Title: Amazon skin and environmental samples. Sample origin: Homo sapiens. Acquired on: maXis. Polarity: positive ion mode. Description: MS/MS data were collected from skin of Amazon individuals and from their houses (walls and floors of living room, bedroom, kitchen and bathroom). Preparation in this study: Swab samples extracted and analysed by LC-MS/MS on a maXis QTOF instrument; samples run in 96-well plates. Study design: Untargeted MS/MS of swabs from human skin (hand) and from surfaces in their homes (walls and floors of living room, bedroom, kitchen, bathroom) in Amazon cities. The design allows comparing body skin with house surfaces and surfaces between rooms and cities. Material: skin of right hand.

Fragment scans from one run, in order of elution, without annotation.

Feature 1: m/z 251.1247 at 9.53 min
82.9497 [25%]
149.0688 [15%]
170.1193 [24%]
192.0742 [18%]
192.1128 [24%]
194.0743 [5%]
197.1300 [16%]
207.1237 [23%]
209.1630 [20%]
210.1187 [24%]
211.1256 [11%]
223.1503 [23%]
223.1770 [20%]
232.1367 [22%]
251.1241 [100%]

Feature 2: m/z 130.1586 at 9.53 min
85.0396 [16%]
87.0423 [22%]
103.1279 [12%]
111.0180 [25%]
115.9609 [19%]
116.9693 [19%]
120.0228 [18%]
130.1593 [100%]

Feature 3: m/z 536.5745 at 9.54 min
95.0864 [5%]
99.1197 [6%]
171.1373 [8%]
226.9530 [6%]
239.2368 [18%]
264.2743 [7%]
267.2643 [10%]
268.2950 [9%]
270.3118 [8%]
298.3458 [8%]
303.1705 [6%]
305.1677 [5%]
312.3359 [5%]
325.1593 [5%]
370.1522 [6%]
470.3320 [6%]
480.0715 [5%]
501.3193 [5%]
533.4108 [6%]
534.5515 [6%]
534.6626 [6%]
536.5748 [100%]

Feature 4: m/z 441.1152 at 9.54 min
89.0588 [29%]
111.0787 [42%]
125.1335 [32%]
144.1010 [42%]
164.1163 [28%]
196.0819 [32%]
202.1016 [31%]
210.0772 [32%]
211.0997 [31%]
215.0376 [41%]
219.1973 [39%]
240.0852 [41%]
357.1564 [31%]
379.2070 [30%]
411.0635 [65%]
418.2467 [31%]
424.2202 [31%]
424.4168 [31%]
426.1921 [31%]
427.0956 [32%]
439.3645 [29%]
441.1122 [100%]

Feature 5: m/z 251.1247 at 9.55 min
100.0880 [13%]
137.0303 [17%]
137.1001 [17%]
172.0960 [19%]
180.1449 [12%]
191.1386 [19%]
193.0923 [16%]
205.0787 [18%]
207.0894 [11%]
210.0928 [21%]
212.0771 [19%]
215.0988 [13%]
233.1040 [12%]
237.1003 [14%]
248.0359 [11%]
251.1250 [100%]

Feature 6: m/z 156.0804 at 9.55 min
85.0744 [7%]
113.1057 [12%]
127.0713 [2%]
138.1053 [11%]
156.0817 [100%]

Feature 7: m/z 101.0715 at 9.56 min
98.0065 [29%]
101.0722 [100%]

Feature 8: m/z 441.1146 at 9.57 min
147.1140 [14%]
150.0657 [16%]
157.1044 [15%]
209.0911 [12%]
210.1071 [11%]
223.0909 [10%]
227.9544 [13%]
254.0987 [17%]
256.7720 [20%]
267.1650 [13%]
369.0591 [14%]
379.3270 [13%]
385.3564 [12%]
393.2092 [14%]
401.1213 [13%]
406.3864 [17%]
411.0729 [20%]
412.0813 [16%]
427.0791 [13%]
439.2415 [25%]
439.3353 [12%]
441.1137 [100%]

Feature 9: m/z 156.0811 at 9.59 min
115.9630 [17%]
131.0621 [20%]
139.0929 [14%]
156.0802 [100%]

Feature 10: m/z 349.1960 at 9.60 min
111.1164 [20%]
119.0469 [15%]
165.1591 [19%]
206.0463 [24%]
221.1501 [16%]
223.0938 [18%]
233.1130 [20%]
237.1002 [19%]
249.0984 [15%]
282.1684 [15%]
293.2080 [14%]
303.1981 [25%]
305.2648 [17%]
307.2444 [21%]
331.2134 [15%]
333.2935 [28%]
334.1361 [14%]
334.2160 [16%]
347.1913 [24%]
347.2246 [14%]
347.3432 [22%]
349.1953 [100%]

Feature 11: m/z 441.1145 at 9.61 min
94.0364 [41%]
100.0779 [39%]
172.0956 [45%]
184.8933 [66%]
187.1411 [48%]
191.8978 [38%]
194.0658 [46%]
216.9219 [38%]
235.0230 [39%]
268.1113 [39%]
270.0941 [45%]
272.1270 [32%]
359.2067 [39%]
395.3445 [36%]
411.0728 [46%]
423.3277 [33%]
427.0910 [50%]
439.2701 [48%]
439.3273 [40%]
439.4194 [46%]
439.5038 [88%]
441.1155 [100%]

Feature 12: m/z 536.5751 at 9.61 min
93.0672 [6%]
111.1163 [7%]
113.0675 [6%]
123.1134 [7%]
172.1023 [7%]
233.1705 [7%]
238.2483 [9%]
239.2368 [11%]
239.2579 [8%]
250.2516 [9%]
267.2677 [15%]
268.1113 [6%]
268.2711 [6%]
268.3001 [7%]
283.2914 [7%]
298.3438 [8%]
325.2128 [10%]
385.7972 [7%]
526.8849 [7%]
533.3436 [9%]
533.4750 [7%]
536.5742 [100%]

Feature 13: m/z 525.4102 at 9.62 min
87.0477 [8%]
158.9135 [16%]
188.0997 [7%]
195.0835 [7%]
219.0676 [7%]
249.1956 [6%]
252.1323 [7%]
264.2644 [7%]
275.0800 [7%]
295.1617 [9%]
297.3209 [7%]
302.3089 [7%]
379.1138 [8%]
423.2254 [9%]
465.3756 [7%]
522.4963 [9%]
522.5955 [42%]
522.7429 [7%]
523.3632 [7%]
523.5133 [12%]
523.5948 [35%]
525.4113 [100%]

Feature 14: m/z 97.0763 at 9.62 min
97.0532 [30%]
97.0766 [100%]
97.1776 [17%]

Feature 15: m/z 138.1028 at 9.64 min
80.9466 [42%]
96.0540 [23%]
97.0503 [22%]
97.0738 [13%]
138.1045 [100%]

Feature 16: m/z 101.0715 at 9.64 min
88.0187 [34%]
91.6819 [6%]
101.0717 [100%]

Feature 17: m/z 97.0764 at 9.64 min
97.0772 [100%]

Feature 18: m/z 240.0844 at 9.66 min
87.0404 [32%]
146.9526 [3%]
155.1296 [23%]
158.0793 [68%]
171.1087 [24%]
172.0961 [55%]
172.8268 [6%]
173.0987 [24%]
180.0620 [29%]
184.2048 [24%]
186.2218 [46%]
194.0716 [22%]
198.1167 [34%]
198.1642 [18%]
222.1181 [25%]
223.1267 [22%]
224.0304 [22%]
226.1062 [12%]
235.7279 [6%]
240.0839 [100%]

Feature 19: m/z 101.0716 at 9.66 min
100.5221 [32%]
101.0722 [100%]
101.3169 [11%]

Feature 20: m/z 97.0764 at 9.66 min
97.0769 [100%]

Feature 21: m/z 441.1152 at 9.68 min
107.0901 [48%]
123.1157 [24%]
172.0957 [28%]
180.0862 [25%]
181.0801 [22%]
195.1921 [28%]
206.8777 [32%]
216.9221 [25%]
242.0669 [26%]
270.0892 [37%]
282.2888 [26%]
293.0720 [26%]
309.1573 [23%]
347.3693 [22%]
354.9919 [27%]
371.1612 [31%]
379.1722 [24%]
402.1613 [30%]
412.0854 [23%]
426.0876 [40%]
438.4977 [26%]
441.1155 [100%]

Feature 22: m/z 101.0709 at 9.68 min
101.0430 [16%]
101.0716 [100%]
101.1029 [12%]
101.1369 [4%]

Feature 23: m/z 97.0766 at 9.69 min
84.9791 [2%]
97.0764 [100%]

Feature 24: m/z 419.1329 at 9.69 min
130.0853 [31%]
158.9638 [28%]
172.0957 [20%]
190.1070 [28%]
233.1343 [22%]
262.1552 [26%]
286.0053 [25%]
286.0389 [23%]
302.0397 [20%]
303.0435 [23%]
331.0399 [35%]
349.1947 [29%]
350.1613 [21%]
352.9085 [24%]
359.0451 [25%]
361.2031 [26%]
371.0681 [54%]
389.0836 [76%]
412.3639 [21%]
417.2270 [24%]
417.2737 [34%]
419.1325 [100%]

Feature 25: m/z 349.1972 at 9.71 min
117.0661 [11%]
139.0390 [9%]
141.1639 [12%]
149.1344 [12%]
163.0022 [13%]
194.0604 [10%]
203.1373 [9%]
208.0861 [11%]
236.1033 [13%]
249.1016 [7%]
258.1245 [10%]
259.1925 [9%]
260.2434 [10%]
266.1878 [12%]
280.1017 [11%]
293.0855 [8%]
307.1879 [9%]
308.1896 [11%]
333.2032 [10%]
347.1841 [8%]
347.2106 [9%]
349.1970 [100%]

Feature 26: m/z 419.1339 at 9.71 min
101.0709 [35%]
142.0629 [35%]
146.9814 [29%]
167.0784 [32%]
187.0977 [30%]
195.1115 [37%]
213.0481 [31%]
234.1797 [30%]
250.0910 [36%]
254.1006 [44%]
275.0556 [30%]
304.0538 [28%]
361.0899 [34%]
362.0915 [34%]
373.0648 [27%]
376.1778 [32%]
389.0861 [81%]
390.0906 [76%]
404.1055 [91%]
405.1075 [35%]
417.2876 [38%]
419.1334 [100%]

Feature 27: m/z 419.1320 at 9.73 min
93.0731 [26%]
149.0228 [26%]
188.0672 [27%]
190.1056 [43%]
191.1084 [25%]
253.0710 [29%]
271.0297 [23%]
272.0650 [21%]
317.0706 [24%]
331.0399 [24%]
333.1921 [23%]
345.0610 [27%]
361.0406 [22%]
361.0886 [23%]
373.0519 [24%]
389.0890 [100%]
390.0923 [25%]
390.3760 [21%]
391.0873 [25%]
404.1068 [32%]
417.2532 [29%]
419.1322 [89%]

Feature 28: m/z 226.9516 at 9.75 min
90.9767 [100%]
99.9726 [16%]
107.9683 [15%]
127.9806 [23%]
129.9697 [17%]
130.0831 [14%]
144.1033 [16%]
144.9638 [13%]
145.9516 [14%]
158.9625 [26%]
159.9731 [19%]
161.9705 [14%]
163.1494 [14%]
163.9700 [21%]
167.0475 [17%]
169.0759 [21%]
176.0248 [14%]
184.9824 [30%]
186.0984 [15%]
191.1551 [20%]
209.1580 [15%]
226.9500 [15%]

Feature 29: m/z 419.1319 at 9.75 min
90.9790 [14%]
184.9827 [21%]
217.0832 [26%]
218.0127 [18%]
232.9977 [15%]
254.1071 [19%]
273.0364 [15%]
288.0362 [28%]
309.1397 [14%]
328.0552 [15%]
329.6920 [16%]
333.9146 [15%]
346.0822 [16%]
351.0547 [16%]
361.0951 [24%]
362.0953 [15%]
389.0825 [48%]
403.1107 [22%]
404.0932 [19%]
405.1211 [14%]
417.3730 [14%]
419.1334 [100%]

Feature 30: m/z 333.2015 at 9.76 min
80.9485 [25%]
94.0615 [21%]
101.0726 [33%]
161.0915 [28%]
188.1135 [18%]
191.0314 [26%]
198.0103 [23%]
213.1236 [28%]
229.1356 [25%]
233.1343 [27%]
247.0600 [20%]
264.9017 [22%]
267.1600 [21%]
274.1644 [18%]
275.2781 [17%]
278.1354 [20%]
287.1394 [31%]
291.1115 [23%]
291.1793 [20%]
331.1462 [47%]
331.1918 [22%]
333.2024 [100%]

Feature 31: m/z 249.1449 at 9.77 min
80.9449 [23%]
124.0920 [72%]
125.0846 [26%]
139.0883 [26%]
147.8698 [24%]
172.0983 [57%]
173.0934 [16%]
184.8826 [26%]
188.0971 [29%]
190.0983 [27%]
190.1312 [21%]
191.0644 [26%]
193.0674 [28%]
195.1115 [10%]
207.1266 [31%]
209.1055 [27%]
219.1031 [24%]
231.1049 [35%]
232.0973 [32%]
232.1185 [35%]
246.8226 [10%]
249.1452 [100%]

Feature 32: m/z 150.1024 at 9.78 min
80.9539 [35%]
82.9461 [28%]
109.0805 [24%]
109.0971 [8%]
123.0883 [23%]
134.0722 [22%]
150.1053 [100%]

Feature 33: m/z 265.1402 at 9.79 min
120.9897 [32%]
121.1144 [15%]
141.1026 [29%]
164.1034 [23%]
171.0463 [17%]
173.2243 [20%]
179.0739 [21%]
179.1058 [16%]
190.1285 [16%]
200.0718 [16%]
204.1162 [26%]
206.1235 [20%]
207.1308 [28%]
208.8929 [20%]
225.1148 [22%]
245.0268 [32%]
249.0766 [14%]
249.1048 [23%]
249.1456 [33%]
263.0896 [21%]
263.2089 [29%]
265.1400 [100%]

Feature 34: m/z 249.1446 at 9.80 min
124.0883 [26%]
125.0896 [23%]
136.0778 [31%]
162.9997 [24%]
166.0905 [23%]
178.1307 [19%]
179.1351 [21%]
183.9728 [34%]
189.1347 [47%]
190.1230 [30%]
204.1304 [6%]
206.0978 [33%]
209.1027 [29%]
217.7575 [42%]
221.0882 [30%]
223.0821 [19%]
232.1216 [34%]
236.1309 [21%]
249.1480 [100%]

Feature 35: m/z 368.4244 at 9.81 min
99.0920 [8%]
105.0691 [6%]
123.0893 [10%]
162.9997 [9%]
176.0723 [7%]
182.1920 [6%]
186.0171 [7%]
219.2033 [6%]
225.1118 [8%]
231.0959 [6%]
235.0964 [6%]
255.0865 [7%]
267.1619 [8%]
300.9730 [7%]
301.1455 [6%]
301.2049 [6%]
302.2228 [7%]
307.1889 [7%]
324.3250 [7%]
328.2570 [7%]
366.1783 [6%]
368.4217 [100%]

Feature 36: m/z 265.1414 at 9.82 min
80.9486 [9%]
90.9791 [15%]
124.1171 [13%]
155.0505 [9%]
165.1152 [17%]
166.1572 [11%]
171.9941 [9%]
173.0988 [15%]
183.0949 [11%]
186.1094 [9%]
197.0269 [12%]
205.1401 [12%]
206.1351 [9%]
207.1211 [22%]
208.1064 [10%]
209.0137 [11%]
210.0872 [9%]
213.1353 [15%]
220.1168 [11%]
223.1357 [9%]
249.1464 [20%]
265.1402 [100%]

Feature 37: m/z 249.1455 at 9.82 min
80.9504 [23%]
82.9462 [33%]
121.0751 [25%]
134.9993 [17%]
150.1121 [22%]
162.9034 [16%]
166.1419 [35%]
167.1376 [35%]
170.0961 [16%]
171.0854 [25%]
172.1011 [29%]
192.1011 [18%]
199.9651 [17%]
203.0950 [24%]
206.0923 [17%]
206.1237 [16%]
209.0137 [12%]
218.0922 [29%]
232.1187 [25%]
232.1793 [22%]
233.1041 [46%]
249.1441 [100%]

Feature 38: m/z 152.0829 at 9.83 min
82.9498 [31%]
93.0424 [35%]
93.0635 [31%]
95.0591 [24%]
110.0691 [27%]
123.0783 [13%]
124.0850 [35%]
125.1025 [30%]
134.0700 [39%]
135.0640 [35%]
152.0804 [100%]

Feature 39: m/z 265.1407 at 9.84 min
110.0732 [15%]
156.9474 [10%]
165.1158 [12%]
175.0818 [11%]
189.1101 [12%]
191.0782 [8%]
192.0633 [10%]
205.1058 [12%]
205.1371 [14%]
207.1238 [12%]
207.1981 [5%]
220.0488 [17%]
224.0898 [19%]
224.9746 [14%]
231.1412 [14%]
236.1431 [10%]
248.1236 [14%]
249.1511 [11%]
250.1288 [11%]
252.2399 [6%]
265.1410 [100%]

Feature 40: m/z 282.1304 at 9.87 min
101.0598 [74%]
121.0661 [100%]
136.0962 [72%]
166.0903 [57%]
186.0901 [69%]
186.1149 [84%]
195.1724 [66%]
196.0650 [99%]
197.1270 [78%]
198.0073 [93%]
200.1225 [87%]
208.0946 [53%]
213.1088 [62%]
216.9160 [57%]
224.0866 [60%]
225.1115 [66%]
226.1059 [79%]
230.8720 [66%]
238.1236 [56%]
265.3222 [54%]
267.1745 [78%]
280.1214 [59%]

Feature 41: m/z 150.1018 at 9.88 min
76.0747 [5%]
80.9448 [21%]
83.0620 [19%]
93.0461 [27%]
109.0773 [25%]
110.0730 [20%]
133.0764 [28%]
134.0767 [30%]
150.1009 [100%]

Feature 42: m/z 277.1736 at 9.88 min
80.9436 [75%]
86.0619 [100%]
112.0614 [94%]
114.0505 [65%]
149.0226 [78%]
172.0974 [88%]
175.9586 [39%]
186.1118 [61%]
191.9914 [51%]
218.1363 [72%]
218.9234 [62%]
219.0912 [62%]
224.1342 [62%]
234.1460 [28%]
236.0451 [52%]
241.1458 [84%]
243.8454 [88%]
245.1137 [9%]
254.0679 [77%]
262.1292 [55%]
268.9778 [9%]

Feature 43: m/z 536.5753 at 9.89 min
123.0451 [6%]
132.0997 [5%]
142.9386 [5%]
218.8765 [5%]
239.2366 [9%]
241.9059 [4%]
245.2290 [6%]
247.1505 [4%]
264.2677 [7%]
267.2714 [11%]
270.3149 [11%]
282.2828 [4%]
286.3145 [4%]
298.3503 [9%]
307.1481 [5%]
400.2576 [6%]
466.7914 [5%]
518.4828 [9%]
529.8594 [5%]
529.9561 [4%]
534.3250 [6%]
536.5759 [100%]

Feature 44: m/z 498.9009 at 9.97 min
90.9770 [25%]
106.9522 [26%]
184.8879 [22%]
189.1646 [24%]
198.0940 [29%]
215.1336 [22%]
219.1795 [23%]
222.1386 [21%]
226.9499 [100%]
246.0982 [21%]
249.1140 [21%]
267.1522 [21%]
268.1113 [23%]
269.1214 [29%]
270.3196 [24%]
294.9380 [36%]
305.1327 [22%]
320.1061 [25%]
324.2240 [21%]
362.9276 [78%]
388.7824 [21%]
456.1869 [21%]

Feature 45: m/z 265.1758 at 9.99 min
101.0688 [27%]
165.1120 [81%]
166.8906 [22%]
182.1220 [20%]
184.8788 [28%]
186.9018 [30%]
191.1151 [22%]
194.1266 [23%]
206.1089 [21%]
206.1362 [22%]
207.1232 [100%]
212.1839 [26%]
213.1291 [22%]
219.9423 [33%]
231.1318 [28%]
232.8882 [26%]
234.1490 [23%]
245.0327 [27%]
249.1452 [22%]
252.0880 [26%]
254.1914 [28%]
265.1731 [62%]

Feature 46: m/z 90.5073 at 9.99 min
75.0120 [18%]
78.9987 [35%]
79.0176 [67%]
79.9955 [17%]
80.0352 [17%]
83.9985 [26%]
84.9937 [14%]
87.0039 [21%]
88.0047 [97%]
88.0226 [100%]
89.0020 [29%]

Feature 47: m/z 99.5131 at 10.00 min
76.9332 [8%]
77.9973 [6%]
78.9992 [35%]
79.0180 [8%]
79.9980 [10%]
82.9967 [8%]
83.9970 [17%]
84.9955 [10%]
87.0039 [32%]
88.0045 [100%]
89.0019 [20%]
90.0062 [7%]
91.0068 [10%]
97.0104 [49%]
97.0279 [13%]
98.0080 [11%]

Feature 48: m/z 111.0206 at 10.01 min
77.9977 [16%]
78.9990 [29%]
79.0193 [8%]
79.9956 [18%]
82.9971 [20%]
83.9970 [10%]
87.0048 [66%]
88.0035 [80%]
88.0239 [24%]
89.0027 [61%]
90.0080 [16%]
91.0077 [19%]
97.0099 [70%]
97.0282 [12%]
98.0082 [12%]
98.9621 [27%]
99.0137 [36%]
100.0135 [100%]
101.0105 [23%]
107.0169 [8%]
109.0190 [41%]
111.0203 [22%]

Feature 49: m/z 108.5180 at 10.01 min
77.9986 [32%]
81.9387 [19%]
82.9985 [23%]
83.9995 [26%]
86.0065 [11%]
87.0034 [33%]
89.0091 [35%]
93.1055 [17%]
96.0084 [28%]
97.0012 [16%]
98.0141 [100%]
98.9810 [19%]
99.9486 [18%]
100.1156 [4%]
106.9172 [8%]

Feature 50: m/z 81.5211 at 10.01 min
79.0182 [100%]
79.1589 [2%]
79.5219 [5%]
80.0138 [5%]
